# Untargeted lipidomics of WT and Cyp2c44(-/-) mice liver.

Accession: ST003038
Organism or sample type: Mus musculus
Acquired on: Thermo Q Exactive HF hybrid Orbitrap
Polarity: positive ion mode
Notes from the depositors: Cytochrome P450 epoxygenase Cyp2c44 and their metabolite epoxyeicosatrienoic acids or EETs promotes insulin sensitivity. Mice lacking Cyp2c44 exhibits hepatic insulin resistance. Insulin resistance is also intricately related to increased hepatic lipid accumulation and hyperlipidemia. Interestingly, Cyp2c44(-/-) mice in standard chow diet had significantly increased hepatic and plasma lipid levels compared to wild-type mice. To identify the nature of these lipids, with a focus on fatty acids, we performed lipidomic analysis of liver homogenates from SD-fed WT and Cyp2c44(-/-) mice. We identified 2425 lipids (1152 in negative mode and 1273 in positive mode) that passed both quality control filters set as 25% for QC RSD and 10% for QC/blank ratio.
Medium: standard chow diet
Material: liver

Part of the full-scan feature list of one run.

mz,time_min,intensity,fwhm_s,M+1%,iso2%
520.5078,8.80,5.8e6,4,32,-
809.6539,8.80,2.9e6,5,47,-
783.6401,8.80,2.2e6,7,47,-
734.6152,8.80,2.2e6,4,-,-
1499.1524,8.80,2.0e6,4,84,-
257.2261,8.80,1.6e6,5,-,-
850.6282,8.80,1.3e6,12,-,-
710.5746,8.80,1.2e6,5,-,-
608.5245,8.81,7.2e6,10,41,-
1486.0821,8.81,4.4e6,3,82,-
203.1502,8.81,2.9e6,4,14,-
203.1563,8.81,2.1e6,4,-,-
888.6470,8.81,1.7e6,4,56,-
203.4010,8.81,1.4e6,4,-,-
564.5353,8.81,1.3e6,5,34,-
203.4071,8.81,1.1e6,4,-,-
1592.1598,8.81,9.9e5,4,-,-
934.6526,8.81,8.7e5,4,72,-
794.6072,8.83,8.5e6,4,54,-
790.5614,8.83,3.9e6,5,42,-
1542.1428,8.83,3.0e6,3,103,-
1530.1383,8.83,2.3e6,9,83,-
1587.2098,8.83,1.1e6,4,-,-
596.5249,8.84,8.2e6,4,41,-
822.6379,8.84,7.9e6,5,59,-
806.5703,8.84,6.3e6,8,51,-
622.5412,8.84,6.1e6,4,47,-
1518.1432,8.84,3.5e6,4,87,-
1462.0816,8.84,3.1e6,3,80,-
684.2031,8.84,2.2e6,4,62,-
1520.1044,8.84,1.9e6,3,105,-
1568.1590,8.84,1.6e6,4,90,-
692.5225,8.84,1.0e6,6,-,-
804.6277,8.86,5.0e6,4,46,-
713.5927,8.86,3.2e6,7,-,-
1204.7756,8.86,1.5e6,5,52,-
603.5350,8.86,1.2e6,3,-,-
766.6124,8.87,6.0e6,4,52,-
771.6376,8.87,5.2e6,5,-,-
795.5740,8.87,5.1e6,4,-,-
